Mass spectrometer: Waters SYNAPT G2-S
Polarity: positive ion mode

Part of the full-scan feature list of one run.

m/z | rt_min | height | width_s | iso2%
488.346 | 23.99 | 4.8e2 | 2 | -
325.351 | 24.00 | 4.8e2 | 9 | -
904.122 | 24.00 | 1.3e3 | 12 | -
421.224 | 24.00 | 5.3e2 | 6 | -
532.373 | 24.02 | 6.1e2 | 3 | -
446.260 | 24.02 | 6.0e2 | 3 | -
399.242 | 24.02 | 2.2e3 | 7 | -
576.398 | 24.02 | 4.5e2 | 6 | -
866.176 | 24.02 | 3.2e4 | 13 | 11
457.294 | 24.02 | 1.0e3 | 7 | -
363.302 | 24.03 | 6.1e2 | 5 | -
299.155 | 24.03 | 5.6e2 | 4 | -
887.148 | 24.03 | 5.6e2 | 4 | -
869.185 | 24.04 | 7.6e2 | 3 | -
872.136 | 24.04 | 4.7e2 | 3 | -
888.156 | 24.05 | 2.7e3 | 13 | 12
910.148 | 24.05 | 4.6e2 | 2 | -
291.131 | 24.05 | 9.4e2 | 5 | -
904.130 | 24.06 | 1.0e3 | 4 | -
355.238 | 24.06 | 7.9e2 | 7 | -
872.123 | 24.06 | 5.5e2 | 1 | -
111.090 | 24.07 | 8.6e2 | 11 | -
331.206 | 24.07 | 5.7e2 | 13 | -
872.128 | 24.08 | 8.1e2 | 10 | -
305.887 | 24.10 | 4.7e2 | 13 | -
852.168 | 24.10 | 7.8e2 | 4 | -
838.145 | 24.13 | 1.1e3 | 29 | -
889.164 | 24.13 | 4.9e2 | 2 | -
290.882 | 24.18 | 8.2e2 | 2 | -
291.131 | 24.18 | 7.7e2 | 3 | -
850.146 | 24.19 | 9.8e2 | 8 | -
461.265 | 24.20 | 5.4e2 | 2 | -
285.328 | 24.21 | 3.2e3 | 30 | -
377.281 | 24.21 | 6.3e2 | 3 | -
399.263 | 24.22 | 1.6e3 | 6 | -
887.155 | 24.22 | 5.2e2 | 1 | -
342.908 | 24.22 | 4.4e2 | 1 | -
852.157 | 24.22 | 1.1e3 | 11 | -
867.179 | 24.22 | 2.4e3 | 10 | -
934.127 | 24.22 | 1.1e3 | 1 | -
170.125 | 24.23 | 8.7e2 | 27 | -
377.282 | 24.24 | 7.2e2 | 2 | -
503.312 | 24.24 | 6.2e2 | 8 | -
400.267 | 24.24 | 4.6e2 | 6 | -
913.147 | 24.25 | 1.8e3 | 6 | -
320.233 | 24.25 | 7.5e2 | 4 | -
838.136 | 24.25 | 7.6e2 | 1 | -
299.336 | 24.25 | 5.9e2 | 2 | -
290.884 | 24.26 | 1.1e3 | 6 | -
852.163 | 24.26 | 1.1e3 | 7 | -
447.242 | 24.27 | 9.6e2 | 19 | -
446.259 | 24.27 | 5.7e2 | 6 | -
914.142 | 24.27 | 5.9e2 | 8 | -
950.091 | 24.28 | 4.9e2 | 12 | -
306.221 | 24.29 | 4.6e2 | 2 | -
443.289 | 24.29 | 8.3e2 | 6 | -
886.147 | 24.29 | 8.2e2 | 9 | -
491.268 | 24.29 | 8.1e2 | 30 | -
256.960 | 24.29 | 6.3e2 | 6 | -
503.412 | 24.29 | 5.1e2 | 2 | -
912.144 | 24.29 | 6.1e3 | 11 | -
914.151 | 24.30 | 7.2e2 | 10 | -
438.332 | 24.31 | 6.1e2 | 3 | -
284.325 | 24.31 | 1.5e4 | 36 | -
866.176 | 24.31 | 5.8e3 | 9 | -
872.130 | 24.31 | 7.0e2 | 12 | -
934.126 | 24.31 | 6.6e2 | 3 | -
305.888 | 24.31 | 4.9e2 | 6 | -
351.895 | 24.35 | 4.8e2 | 5 | -
888.165 | 24.37 | 5.9e2 | 2 | -
329.244 | 24.38 | 4.8e2 | 3 | -
291.219 | 24.39 | 5.2e2 | 6 | -
886.141 | 24.44 | 4.6e2 | 1 | -
503.316 | 24.44 | 4.6e2 | 3 | -
868.181 | 24.45 | 5.4e2 | 3 | -
868.121 | 24.45 | 5.2e2 | 5 | -
866.177 | 24.51 | 2.0e3 | 3 | -
866.178 | 24.60 | 8.2e2 | 4 | -
491.267 | 24.69 | 4.6e2 | 7 | -
